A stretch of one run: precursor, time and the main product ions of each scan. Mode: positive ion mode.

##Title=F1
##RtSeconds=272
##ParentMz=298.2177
# mass/charge,Int.
145.0536,2.4
158.0583,2.4
159.0680,22.5
160.0740,7.1
172.0755,21.6
173.0871,6.9
175.0634,1.8
183.0661,3.2
184.0757,6.9
185.0769,2.4
198.0904,5.0
212.1116,2.1
296.2059,8.1
298.2172,100.0
//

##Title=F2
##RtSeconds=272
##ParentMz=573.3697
# mass/charge,Int.
160.0695,3.2
174.0555,3.2
196.0790,2.3
220.8139,2.3
272.1922,3.0
273.2026,2.5
284.2061,4.5
285.2052,2.5
286.1794,100.0
287.1849,20.9
288.1936,63.8
289.2015,9.0
296.1919,2.3
300.1873,5.5
//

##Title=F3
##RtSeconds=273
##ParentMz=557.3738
# mass/charge,Int.
159.0667,2.3
198.0876,2.9
270.1842,100.0
271.1891,19.1
272.2024,56.8
273.2032,7.9
284.2036,8.8
286.1814,54.1
287.1815,13.3
288.1945,43.8
289.2001,9.1
298.2101,2.3
299.2273,2.8
401.3069,2.1
//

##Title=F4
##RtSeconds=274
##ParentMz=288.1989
# mass/charge,Int.
158.0609,6.6
159.0681,23.1
160.0723,5.2
162.0548,9.9
172.0751,9.1
175.0625,14.1
183.0694,4.8
184.0750,16.9
185.0814,4.5
186.0829,8.1
188.0704,5.8
198.0907,14.6
286.1819,26.3
288.1972,100.0
//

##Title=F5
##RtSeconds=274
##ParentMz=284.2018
# mass/charge,Int.
146.0605,11.9
158.0604,16.7
159.0680,45.2
160.0741,15.5
162.0539,15.9
172.0754,21.6
175.0617,15.0
183.0691,16.6
184.0752,76.1
185.0817,26.1
186.0590,28.9
198.0912,100.0
199.0960,17.0
284.2019,51.8
//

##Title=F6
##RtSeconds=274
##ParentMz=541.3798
# mass/charge,Int.
185.0837,2.4
270.1867,100.0
271.1880,15.2
272.2015,80.6
273.2043,10.9
//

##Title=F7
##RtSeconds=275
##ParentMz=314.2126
# mass/charge,Int.
158.0565,26.9
159.0656,94.0
160.0710,19.4
162.0527,23.1
172.0818,35.3
175.0609,30.3
184.0763,69.0
185.0823,28.4
186.0904,12.5
188.0682,30.0
198.0921,17.8
210.0929,21.6
296.1959,15.3
314.2117,100.0
//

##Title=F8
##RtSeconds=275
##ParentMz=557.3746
# mass/charge,Int.
174.0556,2.6
198.0915,4.5
270.1850,82.1
271.1881,13.1
272.2021,100.0
273.2061,11.1
284.2007,12.8
285.2098,3.6
286.1816,61.1
287.1821,16.5
288.1973,39.0
289.1982,5.7
298.2140,3.9
375.1380,1.8
//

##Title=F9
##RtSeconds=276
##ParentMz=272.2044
# mass/charge,Int.
130.0644,0.7
158.0618,0.7
159.0698,38.0
160.0724,5.3
168.0813,1.3
172.0768,22.6
173.0810,4.2
175.0630,0.6
184.0767,11.7
185.0827,6.5
186.0898,4.0
198.0924,0.8
270.1876,14.6
272.2039,100.0
//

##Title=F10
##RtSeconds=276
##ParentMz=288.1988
# mass/charge,Int.
146.0603,2.8
158.0601,4.7
159.0676,17.7
162.0551,5.9
172.0759,6.1
175.0627,14.1
176.0665,2.5
184.0753,10.1
185.0832,2.8
186.0806,6.2
188.0693,4.1
198.0921,10.5
286.1823,20.9
288.1978,100.0
//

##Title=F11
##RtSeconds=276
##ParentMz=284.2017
# mass/charge,Int.
158.0600,15.6
159.0679,31.5
172.0731,18.9
174.0585,17.8
175.0634,31.0
183.0694,21.3
184.0755,95.4
185.0833,21.5
186.0571,46.7
188.0711,14.8
198.0913,100.0
212.1072,17.4
240.1383,14.9
284.2031,26.6
//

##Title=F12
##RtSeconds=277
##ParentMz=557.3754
# mass/charge,Int.
162.0540,3.3
183.1783,1.5
186.0909,1.7
212.1025,1.8
228.1385,2.1
270.1852,32.5
271.1937,4.8
272.2011,100.0
273.2076,11.7
286.1786,37.7
287.1860,8.7
288.1936,41.4
289.1942,7.2
503.2156,1.8
//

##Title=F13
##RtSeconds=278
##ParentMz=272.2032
# mass/charge,Int.
130.0653,1.1
147.0695,1.5
158.0587,2.4
159.0681,21.6
160.0731,3.4
172.0767,15.4
173.0823,4.5
175.0640,2.6
184.0771,14.9
185.0808,8.7
186.0819,2.5
188.0685,1.1
270.1855,14.3
272.2020,100.0
//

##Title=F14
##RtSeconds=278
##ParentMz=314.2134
# mass/charge,Int.
158.0609,26.7
159.0681,53.7
160.0736,18.3
162.0555,11.3
172.0778,49.6
173.0814,12.8
174.0577,18.8
175.0647,17.1
184.0764,40.8
185.0811,19.8
188.0729,12.7
198.0918,17.2
312.1987,12.2
314.2121,100.0
//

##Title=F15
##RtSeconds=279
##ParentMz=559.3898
# mass/charge,Int.
159.0714,6.4
175.0578,5.4
260.1615,9.2
270.1867,46.3
271.1884,11.1
272.2003,94.1
273.2061,15.8
274.1912,10.4
275.1767,5.4
286.1783,11.2
288.1959,100.0
289.1937,24.5
298.2176,12.8
362.2753,5.5
//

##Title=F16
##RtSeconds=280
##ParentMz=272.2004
# mass/charge,Int.
146.0555,4.5
147.0642,3.1
159.0678,33.9
160.0737,3.4
172.0738,12.8
173.0820,5.0
175.0639,14.9
184.0760,19.6
185.0839,16.2
186.0609,9.8
188.0702,2.7
198.0892,2.1
270.1872,24.0
272.2005,100.0
//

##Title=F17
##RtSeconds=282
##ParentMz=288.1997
# mass/charge,Int.
146.0597,2.5
147.0676,2.1
158.0601,3.9
159.0692,34.4
160.0720,3.5
162.0549,8.3
172.0766,9.6
173.0831,1.8
175.0636,18.6
176.0683,3.1
186.0866,7.8
188.0720,4.2
286.1848,7.3
288.1983,100.0
//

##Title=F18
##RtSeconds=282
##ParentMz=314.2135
# mass/charge,Int.
158.0575,10.9
159.0675,33.2
160.0724,9.1
162.0547,11.3
172.0756,46.6
173.0804,15.5
174.0542,8.5
175.0609,13.8
184.0761,15.4
186.0844,8.1
188.0729,6.3
216.1043,9.4
296.2015,7.6
314.2121,100.0
//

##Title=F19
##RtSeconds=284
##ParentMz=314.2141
# mass/charge,Int.
158.0590,18.3
159.0680,49.4
162.0536,9.7
172.0748,29.6
173.0789,9.2
175.0620,14.9
176.0701,8.7
184.0772,18.9
188.0716,11.5
196.0763,9.6
198.0903,9.2
216.1063,8.8
296.2007,11.2
314.2121,100.0
//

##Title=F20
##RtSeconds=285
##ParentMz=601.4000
# mass/charge,Int.
159.0682,3.0
162.0597,3.1
172.0804,2.6
216.1037,5.0
286.1676,3.3
287.1681,3.6
288.1958,46.9
289.2095,4.2
296.2117,3.2
312.1938,6.0
314.2125,100.0
315.2171,15.5
316.2133,4.5
318.2044,5.2
//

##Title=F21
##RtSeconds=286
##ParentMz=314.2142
# mass/charge,Int.
146.0601,9.8
158.0581,14.7
159.0673,46.0
160.0754,12.3
172.0738,23.4
175.0630,20.5
176.0709,6.9
184.0758,26.9
185.0834,12.1
188.0695,13.0
196.0758,11.0
198.0941,11.1
216.0997,9.1
314.2131,100.0
//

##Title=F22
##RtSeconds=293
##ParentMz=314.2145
# mass/charge,Int.
146.0592,8.2
158.0606,13.1
159.0682,36.3
160.0746,10.8
162.0550,12.0
172.0757,27.9
175.0642,19.9
184.0762,10.9
188.0706,13.5
198.0924,11.5
216.1044,6.7
296.2024,10.1
312.2285,6.3
314.2133,100.0
//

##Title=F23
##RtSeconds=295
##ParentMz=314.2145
# mass/charge,Int.
146.0598,8.4
158.0614,11.9
159.0686,43.3
160.0746,9.2
162.0554,10.0
172.0771,36.3
175.0629,23.0
176.0697,8.7
184.0753,15.8
188.0710,16.0
198.0946,7.6
296.2002,7.1
312.2267,9.1
314.2140,100.0
//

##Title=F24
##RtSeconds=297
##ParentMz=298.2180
# mass/charge,Int.
159.0675,21.9
160.0713,6.5
168.0819,2.6
172.0756,17.8
173.0771,2.5
175.0608,3.0
184.0750,23.4
185.0830,15.5
186.0869,6.4
198.0937,2.4
199.1080,2.2
210.0897,3.3
296.2023,4.8
298.2184,100.0
//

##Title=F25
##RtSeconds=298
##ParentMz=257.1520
# mass/charge,Int.
106.0486,20.6
146.0605,11.8
147.0731,18.8
158.0473,15.9
175.0634,98.9
176.0671,22.4
184.0770,15.3
186.0551,100.0
187.0552,20.6
188.0752,41.8
189.0744,11.2
198.0929,13.5
198.9191,13.5
216.0946,12.9
//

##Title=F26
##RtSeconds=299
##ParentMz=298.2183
# mass/charge,Int.
159.0679,24.4
160.0748,1.7
168.0800,3.3
172.0772,23.0
173.0834,2.6
175.0623,1.8
184.0745,31.3
185.0840,13.9
186.0935,7.1
197.0796,1.8
198.0912,4.4
210.0932,2.6
296.2000,6.3
298.2175,100.0
//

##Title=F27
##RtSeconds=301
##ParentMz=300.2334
# mass/charge,Int.
146.0583,0.8
158.0596,1.3
159.0682,19.6
160.0714,1.9
168.0799,3.0
172.0759,14.3
173.0793,4.5
184.0756,21.1
185.0828,12.7
186.0887,7.4
188.0730,0.8
198.0900,2.9
298.2178,57.1
300.2337,100.0
//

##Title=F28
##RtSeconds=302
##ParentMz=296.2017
# mass/charge,Int.
159.0678,31.0
160.0812,4.2
167.0739,4.9
168.0804,6.4
172.0754,21.7
182.0631,2.8
184.0757,100.0
185.0827,46.2
186.0916,13.7
196.0740,2.9
198.0887,8.2
199.0941,3.7
210.0877,4.4
211.0999,5.4
//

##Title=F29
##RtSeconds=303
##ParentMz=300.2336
# mass/charge,Int.
159.0683,22.9
160.0726,2.6
168.0820,2.4
172.0758,15.1
173.0799,2.7
175.0642,0.9
184.0767,19.6
185.0831,7.9
186.0925,4.7
187.0984,0.7
198.0921,3.0
242.1566,0.7
298.2188,50.7
300.2333,100.0
//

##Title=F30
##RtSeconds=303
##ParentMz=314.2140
# mass/charge,Int.
146.0587,11.0
158.0603,9.6
159.0670,16.1
160.0747,4.6
172.0791,8.6
174.0565,7.2
175.0634,27.9
176.0685,4.9
184.0759,11.4
188.0719,22.2
189.0761,8.0
198.0925,7.3
312.2265,18.0
314.2118,100.0
//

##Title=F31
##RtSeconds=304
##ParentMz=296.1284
# mass/charge,Int.
159.0682,49.3
160.0710,4.1
167.0771,3.0
168.0822,16.0
172.0754,22.1
173.0839,10.0
183.0698,3.8
184.0766,100.0
185.0838,58.6
186.0911,8.3
198.0897,12.4
199.0986,3.8
210.0904,6.6
226.1213,6.7
//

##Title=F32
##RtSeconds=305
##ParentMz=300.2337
# mass/charge,Int.
158.0604,1.7
159.0683,19.7
160.0736,1.8
168.0804,2.8
172.0766,18.3
173.0826,4.2
175.0616,0.7
184.0756,20.6
185.0825,11.8
186.0894,5.0
198.0906,1.7
228.1433,0.6
298.2171,49.3
300.2336,100.0
//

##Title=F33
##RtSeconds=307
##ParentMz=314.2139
# mass/charge,Int.
146.0588,11.9
159.0670,38.9
160.0743,9.2
162.0557,9.1
172.0759,19.9
174.0544,10.8
175.0625,28.2
176.0682,11.3
184.0745,15.5
186.0867,15.4
188.0702,14.2
198.0902,13.8
312.2296,33.4
314.2127,100.0
//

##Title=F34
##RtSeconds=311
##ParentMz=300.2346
# mass/charge,Int.
159.0682,20.3
160.0740,3.0
168.0799,2.7
172.0747,14.4
173.0815,3.5
184.0762,16.7
185.0844,8.0
186.0903,3.6
187.0954,0.7
198.0883,1.7
199.0943,0.9
228.1393,0.9
298.2187,34.9
300.2340,100.0
//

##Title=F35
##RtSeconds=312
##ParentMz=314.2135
# mass/charge,Int.
146.0568,8.4
159.0669,30.3
162.0521,15.5
172.0758,16.6
174.0550,9.3
175.0608,19.8
183.0676,6.9
184.0757,12.5
186.0825,8.3
188.0720,13.9
189.0744,9.5
198.0913,16.8
245.1072,7.3
314.2135,100.0
//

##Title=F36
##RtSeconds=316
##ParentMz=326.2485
# mass/charge,Int.
159.0653,30.6
160.0733,8.7
172.0762,53.5
173.0788,8.1
184.0757,18.8
185.0832,9.2
186.0872,5.6
198.0901,23.8
199.0956,11.9
200.1007,7.2
201.0731,3.7
214.1217,3.5
324.2343,60.8
326.2481,100.0
//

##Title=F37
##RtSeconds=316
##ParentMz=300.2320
# mass/charge,Int.
147.0634,6.3
159.0665,26.6
160.0697,6.3
172.0749,14.2
173.0768,7.6
184.0757,22.1
185.0898,7.1
186.2189,5.3
192.0657,5.5
215.0835,5.3
228.0971,6.1
298.2104,24.0
300.2308,100.0
//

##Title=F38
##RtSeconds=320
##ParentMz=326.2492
# mass/charge,Int.
159.0673,14.1
160.0719,8.3
168.0804,3.8
172.0758,37.6
173.0809,10.0
183.0683,2.4
184.0753,17.1
185.0822,10.3
186.0904,5.5
198.0923,18.4
199.0956,5.6
200.1087,2.5
324.2330,44.0
326.2492,100.0
//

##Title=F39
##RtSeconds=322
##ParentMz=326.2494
# mass/charge,Int.
159.0679,17.8
160.0725,6.1
172.0760,40.9
173.0809,10.9
183.0657,3.9
184.0760,18.7
185.0832,7.0
186.0904,5.8
190.0320,3.1
198.0931,12.4
199.0963,4.3
200.1086,2.4
324.2322,40.2
326.2480,100.0
//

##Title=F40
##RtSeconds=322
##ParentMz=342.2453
# mass/charge,Int.
158.0610,11.6
159.0701,22.4
172.0763,19.6
176.0667,12.2
184.0730,14.1
186.0813,14.4
196.0765,6.6
198.0945,11.7
200.1059,10.8
226.1270,7.0
244.1301,14.2
324.2322,10.4
340.2303,28.3
342.2435,100.0
//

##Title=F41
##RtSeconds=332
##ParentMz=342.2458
# mass/charge,Int.
158.0596,10.5
159.0676,21.2
160.0755,7.6
172.0736,21.3
175.0695,7.0
184.0731,7.9
186.0936,7.2
188.0671,4.9
198.0922,5.5
228.0996,5.3
254.1716,5.5
324.2264,9.0
340.2517,5.2
342.2433,100.0
//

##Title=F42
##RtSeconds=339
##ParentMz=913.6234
# mass/charge,Int.
187.0589,1.4
211.1304,7.2
239.1632,2.5
357.1886,5.1
381.2557,2.8
385.2234,3.0
407.2702,1.5
409.2909,12.2
410.2874,2.5
553.3295,13.1
554.3398,4.0
555.3499,100.0
556.3513,27.9
557.3551,6.0
//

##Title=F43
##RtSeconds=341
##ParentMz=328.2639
# mass/charge,Int.
114.1325,5.0
159.0666,19.3
168.0854,6.3
172.0753,15.2
175.0577,4.9
184.0753,17.6
185.0804,12.9
198.0836,5.8
214.1164,5.1
218.0758,4.1
291.1566,4.0
312.2225,4.3
326.2521,53.8
328.2645,100.0
//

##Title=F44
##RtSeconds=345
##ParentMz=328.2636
# mass/charge,Int.
93.0625,4.4
158.0598,4.4
159.0705,13.7
160.0752,4.1
168.0782,6.6
172.0764,34.6
184.0772,28.4
185.0854,15.1
186.0923,6.1
198.0923,4.5
202.0865,5.3
225.1253,4.0
326.2468,82.4
328.2615,100.0
//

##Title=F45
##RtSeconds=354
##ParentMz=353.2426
# mass/charge,Int.
159.0677,28.1
172.0756,100.0
173.0729,14.4
184.0872,22.6
185.0843,16.4
186.0846,23.3
200.0979,13.7
228.1479,13.0
339.3673,19.2
350.2561,14.4
//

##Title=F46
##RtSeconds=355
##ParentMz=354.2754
# mass/charge,Int.
96.0748,4.5
146.0524,5.1
159.0657,19.6
172.0757,18.5
173.0868,4.9
184.0765,14.5
185.0670,6.4
186.0882,11.9
200.1070,4.5
214.1308,6.0
240.9246,5.5
271.1415,5.5
352.2727,6.6
354.2782,100.0
//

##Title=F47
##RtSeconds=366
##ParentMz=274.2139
# mass/charge,Int.
159.0684,18.1
169.0551,7.5
172.0786,6.8
175.0618,23.5
176.0611,12.0
184.0768,16.9
188.0706,11.0
202.0869,5.6
243.1563,6.1
244.1612,7.7
258.1858,48.8
259.1895,25.8
272.1955,27.9
274.2132,100.0
//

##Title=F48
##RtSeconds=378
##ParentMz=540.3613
# mass/charge,Int.
242.1528,6.9
260.1609,6.4
283.2578,9.0
286.1807,10.3
298.1805,8.8
298.2796,5.6
329.2515,7.4
340.3191,9.3
341.2995,4.8
367.7177,7.2
422.4027,6.9
540.3592,100.0
//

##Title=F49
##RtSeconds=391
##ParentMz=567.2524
# mass/charge,Int.
81.0682,5.9
94.0614,6.8
102.0888,6.5
140.1136,6.3
177.1641,9.4
182.1964,6.3
227.1962,7.0
265.2589,6.5
284.2914,16.5
286.1802,6.5
294.0633,100.0
295.0730,12.8
311.3000,14.4
368.3570,18.7
//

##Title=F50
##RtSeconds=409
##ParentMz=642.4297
# mass/charge,Int.
144.0718,8.5
183.2127,7.5
236.0620,5.0
260.1707,7.1
262.1697,6.0
265.1609,5.8
283.1743,4.6
300.1983,6.6
356.1378,5.2
413.2956,4.8
445.3164,8.1
527.6112,4.8
601.3683,6.2
642.4289,100.0
//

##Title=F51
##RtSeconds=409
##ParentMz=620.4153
# mass/charge,Int.
133.0816,10.2
144.0782,10.8
146.0909,9.6
167.1211,5.4
260.1611,8.5
286.1855,14.7
288.1862,10.2
353.2927,7.9
356.1258,6.8
366.8629,5.9
426.3290,9.9
573.3483,8.8
583.3733,5.7
620.4084,100.0
//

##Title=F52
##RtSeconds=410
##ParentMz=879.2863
# mass/charge,Int.
116.0514,4.6
128.1444,3.2
172.1148,24.6
173.1201,1.8
286.0364,4.3
288.0439,1.6
471.1046,100.0
472.1047,22.0
473.1012,39.6
474.1034,8.5
475.0971,3.9
496.6026,1.4
597.0464,1.2
626.7653,1.1
//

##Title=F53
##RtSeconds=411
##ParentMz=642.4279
# mass/charge,Int.
177.1216,7.1
283.2713,7.6
286.1794,21.2
288.1951,9.6
289.1655,7.1
290.2004,9.9
306.1474,9.6
315.2251,9.9
359.2486,7.1
378.4169,6.8
544.3901,7.1
606.8996,7.3
638.4855,8.5
642.4280,100.0
//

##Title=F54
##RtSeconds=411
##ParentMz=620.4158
# mass/charge,Int.
133.0892,4.2
177.1216,3.1
249.1161,3.2
260.1718,6.3
286.1968,4.3
287.1525,4.7
288.1951,7.9
305.1668,2.8
323.0935,3.6
333.1847,2.7
421.2516,3.5
455.3264,3.2
617.4131,2.9
620.4138,100.0
//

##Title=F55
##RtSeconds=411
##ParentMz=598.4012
# mass/charge,Int.
85.0998,6.4
124.0919,5.2
198.1016,5.3
214.0938,5.7
241.9550,5.9
242.9276,8.3
270.1982,5.5
315.2251,5.2
340.3667,5.9
360.3367,6.3
427.2251,6.3
563.3445,5.5
596.2945,6.4
598.4000,100.0
//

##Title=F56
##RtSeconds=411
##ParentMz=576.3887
# mass/charge,Int.
80.0499,10.3
177.0083,6.7
261.1494,8.2
286.1855,20.9
287.1849,8.8
288.1926,18.8
289.2023,9.1
298.1371,6.7
386.2813,7.3
446.7440,9.1
511.0101,7.3
521.3788,7.3
573.4195,7.0
576.3845,100.0
//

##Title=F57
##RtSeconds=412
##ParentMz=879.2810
# mass/charge,Int.
128.1359,8.2
172.1156,25.1
174.1146,7.9
268.0337,6.8
270.0410,7.1
286.0480,12.8
296.2032,9.8
409.7662,7.9
471.1067,100.0
472.1030,12.3
473.1034,33.6
496.3336,9.3
616.7534,8.2
709.1606,8.5
//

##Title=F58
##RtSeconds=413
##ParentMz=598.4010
# mass/charge,Int.
196.0789,3.7
258.1395,8.5
266.1997,3.7
284.1726,4.4
286.1775,6.9
288.1951,7.4
298.2210,3.7
314.2163,4.9
333.1886,3.7
481.2545,5.4
502.3432,4.1
563.3494,3.7
596.2906,11.3
598.3995,100.0
//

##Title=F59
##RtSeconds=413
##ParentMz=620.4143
# mass/charge,Int.
168.0699,6.8
242.1529,11.4
286.1747,14.6
288.1946,18.9
295.1067,8.9
312.1538,8.6
323.1158,7.1
354.2517,9.6
377.2391,12.1
506.1935,10.0
513.3315,7.1
596.3611,8.9
597.3421,10.7
620.4160,100.0
//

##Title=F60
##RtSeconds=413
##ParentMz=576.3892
# mass/charge,Int.
97.0895,3.7
144.0794,5.3
159.0710,4.4
260.1712,3.8
286.0992,4.1
286.1900,8.1
288.1940,8.4
289.1909,9.0
312.2777,5.8
347.1656,6.5
421.2246,4.3
430.2201,4.3
537.3093,6.8
576.3818,100.0
//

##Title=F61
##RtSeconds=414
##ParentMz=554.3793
# mass/charge,Int.
155.0690,6.9
286.1813,6.5
339.3438,9.6
340.3209,17.3
341.1309,6.2
401.2304,6.7
409.2881,6.7
415.2804,6.9
424.2126,7.3
532.9390,6.5
537.4955,8.5
550.6382,7.7
551.6343,21.0
554.3757,100.0
//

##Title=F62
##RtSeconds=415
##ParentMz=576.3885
# mass/charge,Int.
117.0927,4.7
118.0257,5.7
183.9378,8.7
241.9145,4.0
250.1828,6.3
286.2039,4.0
287.1995,4.0
347.1845,4.4
427.1972,5.5
538.3226,4.7
551.2507,4.4
567.2888,6.3
574.2152,4.0
576.3804,100.0
//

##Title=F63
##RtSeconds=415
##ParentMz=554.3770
# mass/charge,Int.
111.1154,4.2
239.1466,7.1
247.1072,5.6
263.1919,5.6
290.1669,4.3
302.2111,3.6
337.1745,5.6
339.1202,6.9
340.3538,6.7
383.2668,4.3
409.2875,3.6
552.3686,5.8
552.6434,7.8
554.3710,100.0
//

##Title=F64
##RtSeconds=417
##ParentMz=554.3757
# mass/charge,Int.
166.0888,4.9
243.1258,3.8
333.2305,2.5
377.2266,2.6
443.9854,3.0
551.3947,3.1
551.6317,1.6
554.3730,100.0
//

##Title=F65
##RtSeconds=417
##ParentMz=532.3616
# mass/charge,Int.
141.0125,7.2
155.0689,6.9
193.1268,8.0
243.1656,6.9
397.2308,6.1
529.3994,5.2
530.3962,9.6
532.3583,100.0
//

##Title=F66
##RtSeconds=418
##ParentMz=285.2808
# mass/charge,Int.
146.0595,25.0
159.0668,4.4
160.0371,4.6
162.0565,5.3
174.0564,11.0
175.0623,57.2
176.0684,7.5
186.0553,100.0
188.0726,13.7
189.0808,8.4
200.0708,13.6
201.0783,7.7
202.0871,11.8
212.0650,5.0
//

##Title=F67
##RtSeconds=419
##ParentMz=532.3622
# mass/charge,Int.
109.0825,3.5
133.0816,3.5
144.0795,4.8
218.2075,4.3
231.1424,3.4
258.1807,5.2
261.1284,3.5
289.2020,3.7
311.2201,4.3
488.2295,7.1
491.3188,5.5
508.3473,3.7
529.4216,4.9
532.3625,100.0
//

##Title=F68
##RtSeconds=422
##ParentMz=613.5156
# mass/charge,Int.
169.0463,6.3
261.1590,8.2
276.1851,6.9
329.2407,100.0
330.1471,10.1
330.2382,23.8
331.2089,6.6
368.3611,14.3
423.2938,7.9
471.0869,7.4
580.3130,6.6
582.4031,9.0
593.5622,7.9
610.4835,7.9
//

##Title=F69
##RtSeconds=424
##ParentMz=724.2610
# mass/charge,Int.
333.0320,5.7
359.0495,6.9
361.0440,6.1
369.0637,6.8
415.1077,5.2
433.1205,5.8
667.1978,10.1
668.2083,5.6
669.1964,9.4
683.2299,100.0
684.2365,29.7
685.2301,37.0
686.2191,6.4
721.3550,6.5
//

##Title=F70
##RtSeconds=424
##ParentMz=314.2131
# mass/charge,Int.
146.0573,35.4
147.0665,27.2
154.0705,17.4
175.0639,100.0
176.0675,27.7
186.0539,51.3
187.0546,18.5
188.0638,32.3
189.0801,23.6
198.1013,31.3
214.1122,17.4
285.1298,17.4
312.1926,25.6
312.3685,22.0
//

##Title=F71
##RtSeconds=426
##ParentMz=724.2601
# mass/charge,Int.
260.1411,6.2
286.1754,6.3
359.0517,9.3
361.0409,7.2
399.0850,6.3
415.1064,8.2
579.5299,6.0
667.2012,17.1
668.2081,6.2
669.1949,11.5
683.2336,100.0
684.2316,21.9
685.2356,41.0
721.3826,6.2
//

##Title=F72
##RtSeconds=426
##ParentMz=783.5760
# mass/charge,Int.
153.1229,1.2
267.7418,1.3
281.1810,1.4
301.1439,5.5
311.2993,1.3
314.2157,1.8
393.2985,100.0
394.3011,21.1
395.3061,4.7
413.2651,53.1
414.2701,18.5
415.2711,2.1
549.9070,1.3
602.1515,1.3
//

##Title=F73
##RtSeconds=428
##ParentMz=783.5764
# mass/charge,Int.
281.1815,2.5
286.1750,2.2
301.1474,7.1
392.2830,2.3
393.2974,100.0
394.3004,21.3
395.3055,4.2
413.2661,48.2
414.2687,23.5
415.2787,5.1
485.2767,2.4
523.6953,2.4
659.5126,2.0
780.5734,2.2
//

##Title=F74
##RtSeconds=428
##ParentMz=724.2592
# mass/charge,Int.
330.2286,3.6
359.0484,4.0
399.0780,11.6
415.1086,5.9
416.1127,5.5
627.1662,5.0
667.2012,10.8
668.2100,5.8
669.2051,5.1
683.2343,100.0
684.2347,28.5
685.2336,46.5
685.4334,3.6
686.2350,12.7
//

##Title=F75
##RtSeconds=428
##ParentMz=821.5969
# mass/charge,Int.
172.0014,5.9
226.9490,14.5
286.1922,8.2
393.2937,15.4
394.2897,5.8
413.2609,17.2
427.3046,9.3
429.2404,13.4
429.3323,10.4
430.3133,7.2
435.3125,7.0
455.3533,6.1
488.7933,5.9
821.5941,100.0
//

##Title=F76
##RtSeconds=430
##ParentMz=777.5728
# mass/charge,Int.
123.9569,3.7
129.9968,3.2
223.1502,3.3
256.1365,3.6
260.1627,14.2
286.1788,17.1
288.1994,23.0
289.2021,4.5
299.7128,3.8
306.2476,3.8
439.3112,3.3
708.4643,3.6
775.5002,5.0
777.5691,100.0
//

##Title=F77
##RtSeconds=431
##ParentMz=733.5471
# mass/charge,Int.
187.1158,3.8
193.1183,4.3
260.1715,3.2
274.1898,4.2
281.1616,3.1
286.1858,3.6
318.1741,3.9
372.1685,3.2
393.3207,3.0
398.3247,3.2
399.3256,2.9
715.8977,4.2
731.4668,3.1
733.5462,100.0
//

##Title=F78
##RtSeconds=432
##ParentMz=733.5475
# mass/charge,Int.
227.9458,6.7
260.1610,7.7
277.2207,6.0
287.2044,9.2
288.1947,7.2
312.2553,6.5
329.2490,5.7
334.1273,8.4
360.3240,11.2
396.3297,6.2
494.4317,5.7
547.4273,6.9
688.4352,11.4
733.5415,100.0
//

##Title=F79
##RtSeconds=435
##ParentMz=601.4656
# mass/charge,Int.
163.1484,1.9
175.0658,1.7
212.1021,2.2
219.1686,2.5
236.0617,1.7
260.1689,2.7
261.1843,2.0
286.1744,3.5
309.0756,1.9
583.5881,1.5
596.2828,1.9
598.3864,3.5
599.2585,1.4
601.4645,100.0
//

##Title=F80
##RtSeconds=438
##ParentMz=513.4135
# mass/charge,Int.
89.0063,2.6
115.0258,4.1
143.0170,16.0
483.3630,1.8
513.4098,100.0
//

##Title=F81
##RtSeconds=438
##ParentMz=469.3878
# mass/charge,Int.
172.1182,5.2
286.0259,2.9
311.2983,10.6
312.3036,3.3
313.0885,2.2
329.2855,2.7
338.2401,2.4
368.3510,9.3
369.3601,2.8
370.3741,2.6
467.3031,2.2
469.3838,100.0
//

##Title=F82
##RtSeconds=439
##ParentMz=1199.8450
# mass/charge,Int.
537.3939,100.0
538.3967,23.1
539.3953,5.7
540.3925,1.7
685.4345,10.8
686.4382,4.8
687.4405,1.1
//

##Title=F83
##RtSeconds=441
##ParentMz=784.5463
# mass/charge,Int.
122.0958,100.0
123.0956,28.2
124.0902,30.3
389.3803,4.6
495.2639,11.3
497.2693,5.0
537.4354,5.4
578.3333,5.6
607.3889,11.3
608.3805,5.2
609.4123,5.0
663.4449,5.4
//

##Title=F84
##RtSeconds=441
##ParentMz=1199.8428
# mass/charge,Int.
537.3943,100.0
538.3969,28.2
539.3956,5.7
540.3936,1.6
685.4342,14.2
686.4402,4.6
687.4421,1.6
//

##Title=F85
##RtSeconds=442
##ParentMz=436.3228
# mass/charge,Int.
109.0957,4.0
324.1823,4.6
380.2566,11.4
383.1925,3.8
406.2505,3.5
420.2904,4.0
421.2900,3.6
433.6593,1.8
436.3205,100.0
//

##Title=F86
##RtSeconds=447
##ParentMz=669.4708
# mass/charge,Int.
116.1153,7.8
173.1647,7.5
184.0759,6.9
265.9391,6.9
267.1358,6.5
311.3203,6.9
342.1550,11.1
496.2532,5.6
669.4667,100.0
//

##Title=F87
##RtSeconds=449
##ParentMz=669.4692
# mass/charge,Int.
174.1316,8.2
252.9742,10.9
260.1720,16.3
276.1506,6.0
285.3027,7.3
286.1755,16.3
287.1830,8.2
288.1901,6.6
330.2480,10.6
418.8874,6.9
423.2035,7.3
445.3714,9.1
533.3674,8.2
669.4720,100.0
//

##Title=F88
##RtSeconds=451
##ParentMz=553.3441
# mass/charge,Int.
286.2052,11.3
298.3519,10.1
313.1676,5.6
365.1670,5.6
441.2162,23.5
447.3622,5.6
497.2787,100.0
498.2833,28.1
514.3129,5.8
516.2952,7.0
516.9471,7.6
523.4893,6.2
550.6268,40.0
551.6359,49.3
//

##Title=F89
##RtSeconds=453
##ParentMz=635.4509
# mass/charge,Int.
122.0962,4.0
288.2025,3.5
362.2223,3.6
363.2420,7.1
371.2918,4.9
384.1624,3.8
384.3748,3.3
444.3169,5.4
457.3496,4.1
509.3231,8.4
550.4681,5.6
632.3080,5.9
633.4607,4.3
635.4415,100.0
//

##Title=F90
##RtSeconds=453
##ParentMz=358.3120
# mass/charge,Int.
143.0774,5.9
174.1209,5.8
176.0776,6.6
189.1069,5.2
230.1387,6.1
245.1751,4.5
254.0365,4.9
260.1609,15.2
296.3423,5.6
317.2616,4.5
342.2731,12.1
343.2836,11.4
356.3025,6.1
358.3072,100.0
//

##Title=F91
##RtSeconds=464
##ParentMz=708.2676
# mass/charge,Int.
299.0235,7.3
333.0643,8.9
335.0593,3.9
383.0826,8.0
417.1177,6.4
433.1261,7.2
651.2060,10.5
652.2107,6.0
653.2000,6.0
667.2371,100.0
668.2399,42.1
669.2308,49.5
670.2301,12.2
685.2468,7.2
//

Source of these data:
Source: Pseudomonas aeruginosa
Mass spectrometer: microTOF LC
This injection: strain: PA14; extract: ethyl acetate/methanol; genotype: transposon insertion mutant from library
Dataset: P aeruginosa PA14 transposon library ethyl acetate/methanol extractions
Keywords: proteomics
